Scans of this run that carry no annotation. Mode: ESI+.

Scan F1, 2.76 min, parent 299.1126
95.048,0.500|99.045,0.468|121.066,0.443|141.092,0.424|149.058,0.633|151.078,0.430|171.113,0.418|179.035,0.993|180.014,0.506|181.084,0.430|184.075,0.487|189.090,0.455|194.055,0.873|197.080,0.443|209.079,0.551|212.090,0.449|213.073,0.652|215.050,0.829|221.092,0.468|221.156,0.639|234.043,0.424|235.099,0.487|245.120,0.462|253.108,0.734|257.246,0.778|259.063,1.000|264.732,0.443|267.079,0.449|268.070,0.886|277.073,0.500|280.153,0.475|281.140,0.455|283.174,0.424|284.076,0.455|297.129,0.842|297.172,0.551

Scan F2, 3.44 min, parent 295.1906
97.064,0.414|99.044,0.544|99.082,0.446|107.050,0.525|109.064,0.544|109.106,0.577|114.092,0.423|119.088,0.456|121.098,0.465|123.079,0.530|125.098,0.516|127.079,0.535|133.065,0.572|133.098,0.414|135.078,0.502|153.091,0.856|153.132,0.423|159.116,1.000|163.112,0.419|175.111,0.572|179.068,0.460|207.105,0.381|211.074,0.488|211.135,0.567|219.144,0.386|223.083,0.460|251.162,0.535|259.166,0.511|261.144,0.437|263.092,0.758|277.178,0.776|277.215,0.525|278.146,0.437|279.139,0.642|279.193,0.456|295.194,0.744

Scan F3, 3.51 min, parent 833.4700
121.067,0.043|131.091,0.050|181.050,0.048|185.121,0.041|189.088,0.041|199.060,0.045|225.152,0.048|227.182,0.052|229.049,0.051|247.066,0.044|247.157,0.047|277.044,0.043|277.226,0.045|296.185,0.041|311.080,0.045|313.093,0.054|323.200,0.054|327.180,0.048|329.194,0.043|355.136,0.041|360.736,0.044|370.727,0.060|379.212,0.051|407.232,0.043|424.166,0.046|442.202,0.062|447.227,0.050|493.146,0.042|504.100,0.041|505.270,0.042|591.268,0.045|675.981,0.050|690.228,0.043|709.439,0.056|830.549,0.042|833.465,1.000

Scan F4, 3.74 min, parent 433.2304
93.068,0.116|95.049,0.190|107.049,0.522|111.079,0.115|121.100,0.128|125.094,0.122|131.048,0.270|135.119,0.118|139.078,0.128|147.079,0.127|167.068,0.120|181.049,0.126|183.100,0.119|187.114,0.209|189.164,0.198|213.122,0.118|217.156,0.148|227.135,0.121|235.169,0.555|237.158,0.151|249.145,0.227|253.180,0.363|254.186,0.130|307.171,1.000|308.175,0.132|349.177,0.206|361.176,0.164|379.183,0.119|395.243,0.125|397.216,0.274|414.174,0.130|417.145,0.130|417.199,0.124|417.226,0.129|431.215,0.128|431.264,0.221

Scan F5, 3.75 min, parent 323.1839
95.048,0.144|99.045,0.213|109.064,0.131|109.102,0.138|123.079,0.171|127.116,0.135|131.085,0.131|135.080,0.187|137.102,0.133|143.109,0.131|149.097,0.181|155.103,0.147|161.096,0.183|161.135,0.210|165.091,0.181|166.095,0.159|168.072,0.138|173.104,0.128|195.118,0.231|201.127,0.183|207.140,0.261|209.113,0.138|209.157,0.178|211.104,0.144|215.141,0.178|227.115,0.144|228.147,0.131|238.117,0.157|247.133,0.163|271.174,0.162|289.181,0.154|305.177,0.327|307.158,0.231|307.188,0.361|321.168,0.295|323.183,1.000

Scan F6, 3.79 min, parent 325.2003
99.044,0.464|107.085,0.203|109.104,0.272|111.082,0.189|119.086,0.173|125.095,0.308|127.113,0.210|131.051,0.176|133.099,0.162|137.097,0.332|141.052,0.167|143.103,0.191|145.103,0.166|151.112,0.189|153.097,0.203|155.108,0.173|165.089,0.220|167.108,0.213|171.114,0.201|175.114,0.181|179.106,0.186|197.117,0.232|209.154,0.260|231.137,0.164|239.124,0.208|243.175,0.181|279.189,0.167|289.144,0.228|289.180,0.406|291.193,0.281|307.191,0.303|308.197,0.196|309.169,0.244|309.202,0.416|323.182,0.344|325.198,1.000

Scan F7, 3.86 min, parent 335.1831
97.065,0.057|99.046,0.059|107.084,0.079|115.062,0.059|121.106,0.065|124.039,0.051|124.093,0.051|133.087,0.085|143.105,0.065|147.119,0.067|149.058,0.058|151.094,0.076|165.092,0.071|173.136,0.056|179.029,0.056|187.113,0.067|191.083,0.052|199.110,0.069|209.087,0.055|215.145,0.077|219.134,0.070|231.132,0.064|231.895,0.058|235.133,0.062|239.128,0.088|249.115,0.052|249.145,0.065|251.121,0.062|256.103,0.056|291.189,0.053|315.208,0.054|317.216,0.078|319.154,0.081|319.187,0.073|333.162,0.152|335.183,1.000

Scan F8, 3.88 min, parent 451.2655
107.082,0.062|111.080,0.060|125.095,0.062|127.114,0.060|137.093,0.047|139.080,0.058|153.092,0.061|172.108,0.051|181.085,0.063|203.135,0.053|209.116,0.057|217.106,0.047|227.129,0.103|241.106,0.064|245.140,0.063|248.136,0.059|250.157,0.056|251.156,0.068|267.153,0.075|269.133,0.066|275.151,0.051|297.164,0.047|335.183,0.057|363.218,0.062|374.203,0.066|415.231,0.052|417.263,0.077|433.257,0.073|433.295,0.072|434.268,0.050|435.196,0.054|435.272,0.056|436.269,0.115|449.252,0.340|449.310,0.079|451.265,1.000

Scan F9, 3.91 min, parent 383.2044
99.045,0.469|101.059,0.375|123.038,0.334|127.114,0.378|133.068,0.337|133.104,0.363|135.082,0.366|163.112,0.272|166.084,0.259|177.091,0.272|183.107,0.488|193.086,0.341|195.096,0.288|207.107,0.272|207.134,0.356|209.155,0.363|211.166,0.259|238.127,0.288|241.159,0.262|255.032,0.266|261.147,0.391|290.213,0.491|293.174,0.275|297.137,0.272|305.187,0.262|323.142,0.297|345.203,0.266|347.185,0.284|363.246,0.278|365.189,0.288|365.257,0.281|367.213,0.281|381.152,0.284|381.188,0.450|381.220,0.700|383.206,1.000

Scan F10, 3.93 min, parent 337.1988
95.050,0.071|105.071,0.120|109.098,0.101|135.084,0.144|139.076,0.105|139.113,0.096|151.111,0.113|153.093,0.102|159.118,0.080|166.124,0.072|169.092,0.092|175.104,0.077|195.098,0.102|197.152,0.074|208.088,0.069|220.136,0.069|223.154,0.068|227.089,0.095|227.113,0.072|229.157,0.075|234.065,0.096|245.158,0.077|251.114,0.075|253.204,0.079|287.124,0.094|301.179,0.100|301.192,0.069|303.158,0.076|319.152,0.087|319.196,0.170|319.226,0.069|321.166,0.124|321.206,0.182|327.173,0.080|335.181,0.403|337.198,1.000

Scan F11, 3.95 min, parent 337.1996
83.087,0.082|89.057,0.076|93.071,0.079|101.058,0.069|111.085,0.066|121.106,0.063|123.118,0.069|125.097,0.100|143.109,0.066|145.105,0.074|158.099,0.064|163.071,0.062|167.071,0.101|183.132,0.065|193.087,0.076|195.104,0.097|207.139,0.116|209.152,0.103|213.169,0.072|216.157,0.071|243.142,0.064|255.146,0.079|259.173,0.062|261.179,0.062|276.204,0.074|278.151,0.066|289.179,0.074|304.206,0.068|309.689,0.072|319.185,0.124|321.205,0.093|335.063,0.073|335.139,0.095|335.184,0.282|335.219,0.092|337.198,1.000

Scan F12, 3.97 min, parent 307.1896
95.089,0.317|97.064,0.291|99.080,0.397|101.060,0.313|107.052,0.295|111.082,0.485|123.082,0.520|131.086,0.313|133.101,0.582|135.078,0.357|139.068,0.357|147.114,0.313|151.076,0.414|153.090,1.000|155.107,0.304|158.054,0.295|159.116,0.322|161.135,0.494|175.109,0.322|183.098,0.419|184.083,0.352|187.060,0.304|193.128,0.445|209.156,0.335|211.154,0.476|222.122,0.344|229.074,0.538|248.074,0.317|261.180,0.370|270.181,0.308|288.140,0.494|289.177,0.374|290.214,0.436|291.195,0.727|291.266,0.295|307.188,0.815

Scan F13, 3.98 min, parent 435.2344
83.089,0.093|85.065,0.103|95.050,0.157|133.085,0.089|144.112,0.112|149.095,0.129|183.106,0.130|195.098,0.140|199.109,0.121|205.078,0.102|213.122,0.138|226.146,0.095|247.131,0.109|249.107,0.145|251.126,0.136|253.042,0.089|260.134,0.093|265.142,0.103|267.089,0.095|267.152,0.145|293.189,0.096|307.173,0.144|322.176,0.122|361.167,0.127|367.195,0.106|381.228,0.111|415.256,0.130|416.249,0.121|417.220,0.192|417.258,0.256|418.236,0.098|418.272,0.111|425.744,0.094|433.219,0.333|433.273,0.423|435.236,1.000

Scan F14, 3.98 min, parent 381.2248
85.066,0.360|99.044,0.380|107.080,0.272|143.085,0.380|148.125,0.268|167.805,0.288|171.101,0.276|175.077,0.284|175.114,0.272|183.151,0.292|193.100,0.280|195.078,0.284|195.099,0.264|209.114,0.460|210.158,0.268|217.083,0.428|219.151,0.300|226.131,0.400|235.134,0.276|243.139,0.336|245.120,0.380|265.134,0.364|277.157,0.260|281.142,0.268|291.199,0.424|294.133,0.260|311.197,0.284|333.200,0.420|345.236,0.276|347.221,0.332|349.264,0.288|361.194,0.284|365.190,0.332|366.228,0.304|379.209,0.716|381.221,1.000

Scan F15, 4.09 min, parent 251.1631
83.051,0.111|99.079,0.111|101.058,0.109|107.086,0.152|109.104,0.123|113.060,0.129|123.083,0.133|125.094,0.144|131.084,0.117|138.053,0.115|139.113,0.123|143.083,0.148|151.071,0.135|153.128,0.238|169.120,0.115|175.109,0.203|181.091,0.140|187.092,0.142|189.134,0.123|191.105,0.119|193.089,0.242|195.072,0.113|196.145,0.135|198.107,0.129|205.157,0.216|207.105,0.142|207.171,0.131|209.156,0.152|222.157,0.115|223.095,0.123|233.089,0.133|233.116,0.121|234.157,0.127|235.143,0.135|242.092,0.131|251.160,1.000

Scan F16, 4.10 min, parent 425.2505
100.061,0.180|101.058,0.180|125.069,0.178|131.087,0.182|133.103,0.212|135.117,0.194|143.107,0.221|155.107,0.212|163.080,0.198|163.112,0.200|166.096,0.176|169.087,0.275|175.111,0.205|178.091,0.205|185.118,0.187|211.099,0.191|211.131,0.200|221.098,0.176|223.131,0.223|227.124,0.191|239.128,0.203|247.138,0.225|253.108,0.171|267.161,0.241|268.123,0.250|295.192,0.171|338.155,0.257|373.150,0.176|388.209,0.284|390.234,0.277|391.245,0.360|405.242,0.173|409.256,0.297|423.199,0.441|423.238,0.567|425.248,1.000

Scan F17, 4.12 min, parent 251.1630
83.049,0.073|95.050,0.074|97.069,0.093|97.104,0.072|101.064,0.070|109.027,0.068|110.061,0.082|113.059,0.072|119.086,0.072|125.127,0.068|127.110,0.081|131.012,0.074|147.114,0.109|151.078,0.127|153.131,0.070|157.125,0.075|167.107,0.069|171.086,0.073|173.099,0.070|175.153,0.089|176.162,0.079|183.084,0.073|187.153,0.067|193.126,0.080|204.149,0.075|206.194,0.074|209.070,0.083|223.065,0.077|229.106,0.103|230.115,0.069|233.188,0.073|235.170,0.113|237.094,0.076|240.107,0.067|241.075,0.080|251.162,1.000

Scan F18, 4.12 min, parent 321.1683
99.045,0.158|107.070,0.084|113.059,0.086|119.091,0.123|121.104,0.090|123.116,0.096|125.096,0.118|139.113,0.099|153.090,0.086|155.104,0.087|157.090,0.099|159.115,0.114|174.107,0.084|175.111,0.137|185.042,0.094|191.105,0.086|193.124,0.109|200.130,0.102|206.121,0.086|207.100,0.119|211.049,0.102|215.093,0.094|235.109,0.089|241.047,0.094|245.161,0.089|259.163,0.087|263.124,0.130|285.146,0.125|287.168,0.204|302.182,0.113|303.156,0.098|304.190,0.090|305.139,0.194|305.177,0.138|319.225,0.106|321.166,1.000

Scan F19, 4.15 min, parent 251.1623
95.051,0.073|95.086,0.038|99.079,0.088|113.060,0.039|115.042,0.044|125.103,0.045|126.096,0.041|134.056,0.038|135.079,0.038|145.106,0.043|147.120,0.069|151.115,0.042|152.120,0.043|175.114,0.043|176.104,0.058|177.068,0.041|179.082,0.048|183.073,0.050|185.115,0.051|187.111,0.041|188.089,0.042|191.101,0.043|192.074,0.050|192.146,0.046|193.125,0.041|195.136,0.041|197.074,0.042|205.156,0.043|211.917,0.044|215.109,0.039|232.101,0.043|233.154,0.098|233.193,0.043|235.127,0.039|235.169,0.067|251.162,1.000

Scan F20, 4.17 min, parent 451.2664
99.079,0.057|125.095,0.049|127.073,0.054|127.113,0.066|135.082,0.076|141.092,0.049|149.097,0.051|153.098,0.067|158.995,0.044|163.109,0.093|173.125,0.051|177.131,0.067|183.105,0.063|189.127,0.044|213.117,0.077|227.131,0.072|245.134,0.077|246.139,0.080|249.146,0.049|250.154,0.045|251.164,0.082|252.167,0.053|269.137,0.044|295.154,0.062|317.203,0.054|335.185,0.052|373.225,0.063|393.223,0.054|394.220,0.063|413.223,0.086|431.224,0.116|432.231,0.069|433.258,0.084|434.253,0.055|449.248,0.308|451.266,1.000

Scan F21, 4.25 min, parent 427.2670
99.042,0.160|109.064,0.291|117.089,0.143|119.086,0.117|127.109,0.125|135.119,0.120|143.108,0.153|151.116,0.138|153.092,0.125|163.116,0.159|165.090,0.236|165.128,0.138|171.117,0.139|201.128,0.132|203.103,0.147|205.123,0.142|209.155,0.147|223.136,0.152|223.178,0.121|225.118,0.118|233.077,0.150|245.115,0.152|267.159,0.129|271.110,0.191|273.121,0.127|295.198,0.154|375.212,0.120|375.254,0.131|377.272,0.131|391.210,0.167|407.192,0.129|409.258,0.127|411.241,0.153|425.214,0.275|425.253,0.292|427.267,1.000

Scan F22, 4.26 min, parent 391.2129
95.089,0.044|113.060,0.056|115.074,0.045|123.078,0.050|125.095,0.057|129.088,0.044|137.097,0.043|149.097,0.050|167.106,0.053|171.104,0.074|176.080,0.040|181.083,0.059|182.093,0.040|183.099,0.069|183.122,0.042|193.084,0.046|205.131,0.080|207.137,0.055|210.158,0.047|215.124,0.045|231.123,0.050|249.140,0.057|259.163,0.054|275.163,0.043|275.208,0.059|277.155,0.047|293.211,0.091|307.168,0.059|371.212,0.045|373.210,0.107|374.194,0.057|374.232,0.056|375.214,0.086|375.251,0.067|389.197,0.072|391.210,1.000

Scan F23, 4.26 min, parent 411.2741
95.050,0.403|105.070,0.367|107.047,0.303|107.086,0.320|123.083,0.560|125.095,0.587|127.076,0.787|127.107,0.467|143.106,0.680|151.111,0.327|153.093,0.687|159.114,0.347|163.119,0.563|171.120,0.400|187.111,0.347|191.144,0.297|195.100,0.344|211.128,0.437|223.132,0.313|251.171,0.460|333.204,0.387|347.227,0.307|373.230,0.377|375.215,0.423|375.255,0.540|376.255,0.390|377.199,0.400|377.273,0.310|392.209,0.347|393.227,0.684|393.261,0.400|395.245,0.323|409.178,0.344|409.220,0.767|409.257,1.000|411.269,0.657

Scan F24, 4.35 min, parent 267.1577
99.077,0.073|110.107,0.076|111.081,0.099|112.039,0.074|125.063,0.081|127.073,0.069|133.104,0.145|148.125,0.070|149.100,0.075|149.127,0.115|157.125,0.084|172.127,0.070|181.147,0.090|184.072,0.069|192.088,0.077|194.148,0.087|198.105,0.078|203.182,0.075|207.068,0.084|209.117,0.124|213.114,0.070|223.116,0.082|224.100,0.114|233.184,0.074|247.172,0.074|248.108,0.133|248.133,0.086|249.148,0.092|249.186,0.142|250.158,0.079|251.168,0.108|251.203,0.132|254.128,0.077|256.835,0.079|257.141,0.073|267.158,1.000

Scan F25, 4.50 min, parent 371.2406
95.085,0.177|101.060,0.122|109.099,0.128|111.084,0.137|123.083,0.156|125.095,0.096|137.097,0.154|139.110,0.083|153.089,0.102|161.133,0.205|165.088,0.170|167.105,0.125|169.120,0.083|172.088,0.089|183.102,0.173|183.136,0.103|189.129,0.086|201.158,0.095|211.041,0.086|229.112,0.084|250.122,0.091|272.149,0.087|273.182,0.109|281.136,0.107|292.192,0.091|299.245,0.098|317.163,0.116|327.227,0.088|329.175,0.086|335.223,0.088|353.234,0.143|355.232,0.115|355.239,0.094|369.220,0.167|369.298,0.108|371.242,1.000

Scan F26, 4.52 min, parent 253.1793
79.056,0.320|95.083,0.301|96.092,0.324|97.102,0.311|99.045,0.516|99.079,0.292|105.068,0.279|109.099,0.475|111.041,0.324|125.098,0.479|133.071,0.343|137.133,0.521|137.172,0.306|140.145,0.301|149.097,0.338|153.090,0.397|155.108,0.406|165.091,0.324|165.162,0.292|172.100,0.320|191.138,0.283|195.136,0.279|195.172,0.347|199.074,0.306|199.161,0.315|211.139,0.324|214.118,0.530|216.140,0.292|219.207,0.338|223.151,0.329|230.079,0.343|237.148,0.397|237.187,0.375|243.114,0.352|250.066,0.288|253.175,1.000

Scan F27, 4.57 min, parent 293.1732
81.068,0.221|83.049,0.173|83.085,0.181|95.088,0.168|97.069,0.181|99.043,0.311|99.081,0.300|107.049,0.176|109.100,0.288|137.059,0.171|137.135,0.188|143.175,0.171|145.098,0.186|147.079,0.453|147.115,0.412|149.058,0.346|152.083,0.178|167.102,0.219|177.124,0.176|179.087,0.168|179.145,0.201|189.125,0.244|195.127,0.300|205.207,0.186|209.115,0.173|216.186,0.173|219.139,0.193|226.125,0.188|233.044,0.193|259.171,0.392|266.177,0.204|271.120,0.181|275.163,0.257|275.203,0.270|277.216,0.242|293.171,1.000

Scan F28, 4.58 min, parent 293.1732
85.028,0.190|93.070,0.212|105.068,0.327|107.085,0.287|109.099,0.242|113.059,0.175|119.085,0.212|123.041,0.252|123.081,0.197|125.097,0.254|133.040,0.194|133.097,0.427|135.118,0.302|146.109,0.180|152.122,0.162|155.101,0.160|159.114,0.264|161.077,0.167|163.110,0.272|168.106,0.207|183.102,0.190|209.117,0.229|219.132,0.229|223.133,0.165|235.094,0.214|236.177,0.167|247.097,0.187|249.183,0.204|250.106,0.180|251.137,0.165|257.159,0.165|261.080,0.170|271.110,0.170|275.203,0.257|276.227,0.227|293.170,1.000

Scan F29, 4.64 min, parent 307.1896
91.073,0.203|93.068,0.398|99.078,0.166|105.072,0.171|109.029,0.186|109.063,0.248|127.076,0.188|127.116,0.176|145.105,0.176|151.079,0.171|151.094,0.304|153.058,0.225|153.127,0.275|155.147,0.166|163.113,0.178|167.111,0.176|179.021,0.173|186.128,0.166|193.089,0.225|193.123,0.210|208.099,0.171|213.154,0.292|221.122,0.166|233.157,0.183|236.107,0.186|255.180,0.522|261.161,0.166|273.186,0.418|288.139,0.191|289.105,0.210|289.181,0.500|291.194,0.463|291.256,0.193|305.135,0.260|305.175,0.203|307.188,1.000

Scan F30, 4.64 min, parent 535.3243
99.081,0.075|101.061,0.053|123.083,0.070|143.108,0.054|155.106,0.071|165.090,0.068|165.127,0.064|173.102,0.058|179.112,0.081|185.091,0.053|193.085,0.059|203.105,0.068|213.110,0.061|215.131,0.056|227.128,0.130|235.162,0.078|251.165,0.061|265.142,0.068|293.176,0.076|295.151,0.059|307.151,0.079|322.177,0.066|333.165,0.078|345.153,0.064|373.189,0.078|374.284,0.053|375.236,0.064|403.214,0.058|483.306,0.066|499.229,0.077|499.261,0.059|515.296,0.063|519.289,0.080|519.337,0.075|533.306,0.387|535.322,1.000

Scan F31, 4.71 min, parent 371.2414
95.049,0.096|101.057,0.157|109.100,0.230|111.080,0.192|113.095,0.243|121.099,0.140|127.111,0.113|139.110,0.112|141.091,0.137|147.116,0.103|151.081,0.100|165.125,0.205|175.108,0.111|176.115,0.111|183.102,0.209|184.102,0.126|185.080,0.103|191.111,0.131|193.123,0.117|199.133,0.105|209.121,0.128|209.150,0.098|211.138,0.154|229.142,0.303|275.198,0.122|277.221,0.115|293.165,0.105|330.225,0.108|336.221,0.102|337.195,0.138|337.236,0.353|351.258,0.136|352.171,0.133|353.230,0.280|355.249,0.113|371.240,1.000

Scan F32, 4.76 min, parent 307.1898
95.087,0.209|99.046,0.232|105.071,0.216|111.081,0.271|121.101,0.209|123.047,0.235|123.084,0.323|125.095,0.526|129.071,0.242|129.092,0.245|137.100,0.271|159.117,0.232|165.087,0.222|172.070,0.314|187.119,0.219|189.096,0.222|191.148,0.235|193.124,0.288|201.121,0.284|206.191,0.212|213.160,0.229|217.098,0.212|220.067,0.340|263.075,0.405|263.205,0.229|265.183,0.268|267.158,0.219|271.158,0.320|271.215,0.219|274.137,0.225|289.220,0.216|291.154,0.271|291.194,0.618|291.255,0.281|305.138,0.219|307.188,1.000

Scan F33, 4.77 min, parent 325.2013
107.085,1.000|109.065,0.538|109.107,0.594|113.058,0.523|119.084,0.482|121.099,0.523|135.082,0.579|139.115,0.665|141.090,0.487|149.096,0.568|151.112,0.594|153.087,0.625|155.106,0.442|159.116,0.487|163.113,0.614|177.087,0.411|181.120,0.589|183.101,0.442|193.087,0.467|193.124,0.985|194.121,0.431|199.064,0.467|207.095,0.442|209.122,0.467|209.150,0.533|263.198,0.741|285.284,0.513|289.178,0.401|291.194,0.675|306.211,0.431|307.123,0.457|307.186,0.828|307.223,0.670|309.207,0.771|323.189,0.543|323.214,0.614

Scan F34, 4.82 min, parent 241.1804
85.074,0.469|89.060,0.401|91.054,0.704|99.081,1.000|101.060,0.444|109.099,0.401|111.078,0.395|121.097,0.383|124.119,0.346|125.095,0.574|127.118,0.401|133.102,0.444|141.092,0.920|141.128,0.389|143.110,0.506|149.133,0.451|156.143,0.500|161.153,0.407|167.084,0.364|177.168,0.395|178.054,0.352|178.125,0.340|179.180,0.340|183.150,0.549|184.205,0.383|185.107,0.340|191.133,0.352|195.175,0.432|199.175,0.346|200.127,0.481|205.125,0.605|205.162,0.771|207.105,0.358|207.141,0.500|209.222,0.407|229.082,0.414

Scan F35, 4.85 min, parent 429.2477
97.100,0.280|123.080,0.159|123.116,0.173|139.111,0.285|149.131,0.156|151.108,0.191|169.121,0.157|185.113,0.164|189.125,0.187|193.124,0.234|195.097,0.159|203.121,0.187|209.116,0.191|215.130,0.157|227.130,0.262|243.126,0.163|247.179,0.156|271.155,0.208|275.135,0.208|293.204,0.196|295.224,0.194|330.313,0.642|331.319,0.168|333.179,0.213|349.244,0.175|373.188,0.159|375.262,0.185|393.261,0.157|394.265,0.175|395.245,0.264|395.279,0.311|396.247,0.178|410.269,0.220|411.245,0.364|412.245,0.143|429.244,1.000

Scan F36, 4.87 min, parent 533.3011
121.101,0.116|137.100,0.118|149.098,0.182|151.112,0.121|157.085,0.104|161.097,0.128|165.091,0.108|171.100,0.113|193.122,0.159|213.112,0.172|219.101,0.108|227.125,0.193|231.127,0.132|232.146,0.117|245.134,0.182|265.140,0.118|327.184,0.136|335.186,0.141|345.190,0.163|349.208,0.105|359.210,0.130|369.226,0.210|373.184,0.151|373.221,0.120|374.222,0.131|387.198,0.136|387.240,0.175|401.217,0.166|495.320,0.117|498.285,0.112|515.287,0.184|516.285,0.141|517.316,0.111|518.328,0.156|531.292,0.383|533.308,1.000

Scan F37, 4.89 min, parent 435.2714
93.070,0.022|123.080,0.029|132.062,0.019|143.113,0.014|149.099,0.017|165.087,0.014|171.101,0.027|177.096,0.016|179.105,0.017|195.102,0.019|205.122,0.023|211.134,0.014|217.129,0.015|221.125,0.016|229.143,0.017|245.131,0.017|255.172,0.014|284.141,0.013|326.185,0.014|333.212,0.016|336.183,0.018|358.369,0.019|375.234,0.014|377.230,0.022|391.276,0.014|397.262,0.014|399.237,0.028|401.227,0.014|415.231,0.029|415.267,0.016|417.264,0.048|417.689,0.014|418.262,0.024|433.217,0.038|433.256,0.113|435.272,1.000

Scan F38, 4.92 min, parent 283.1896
95.084,0.270|99.082,0.260|101.024,0.143|119.083,0.249|121.099,0.217|123.085,0.159|133.098,0.198|135.082,0.152|137.097,0.171|137.125,0.141|139.135,0.141|155.106,0.152|158.086,0.145|161.134,0.154|161.141,0.203|167.103,0.145|169.089,0.150|195.033,0.157|195.150,0.233|195.175,0.166|201.118,0.189|207.143,0.150|207.175,0.143|219.174,0.145|221.191,0.226|225.190,0.168|238.176,0.147|241.180,0.147|249.158,0.147|264.170,0.214|265.145,0.150|265.178,0.359|267.162,0.311|275.071,0.150|277.081,0.166|283.186,1.000

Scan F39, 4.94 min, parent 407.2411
107.086,0.323|109.106,0.371|119.079,0.290|137.097,0.318|151.109,0.380|155.104,0.278|160.120,0.306|163.110,0.433|165.087,0.404|172.099,0.294|179.063,0.278|184.075,0.314|185.074,0.371|189.125,0.371|190.079,0.355|197.115,0.371|201.096,0.326|205.033,0.290|207.114,0.310|215.132,0.273|223.104,0.400|227.130,0.576|265.179,0.412|302.168,0.278|309.171,0.273|330.182,0.278|345.100,0.282|369.270,0.314|373.238,0.302|389.225,0.298|390.231,0.371|391.252,0.428|405.187,0.571|405.221,1.000|405.261,0.522|407.238,0.967

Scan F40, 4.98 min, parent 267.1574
85.065,0.069|95.051,0.069|97.104,0.072|99.002,0.075|99.039,0.072|99.079,0.077|108.861,0.068|109.097,0.087|136.080,0.075|137.098,0.069|137.139,0.082|139.113,0.123|141.091,0.068|149.138,0.070|151.150,0.081|153.058,0.081|153.090,0.076|161.100,0.068|165.092,0.110|169.100,0.087|186.155,0.084|192.132,0.068|193.199,0.070|203.149,0.068|215.182,0.138|223.172,0.076|233.193,0.136|237.143,0.070|248.169,0.078|249.108,0.072|249.147,0.245|249.186,0.151|251.200,0.229|256.132,0.071|257.125,0.069|267.157,1.000

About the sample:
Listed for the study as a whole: Homo sapiens, environmental samples
MS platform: maXis
Preparation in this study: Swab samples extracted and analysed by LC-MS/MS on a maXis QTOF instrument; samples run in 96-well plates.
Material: house wall surface
Study: Amazon skin and environmental samples
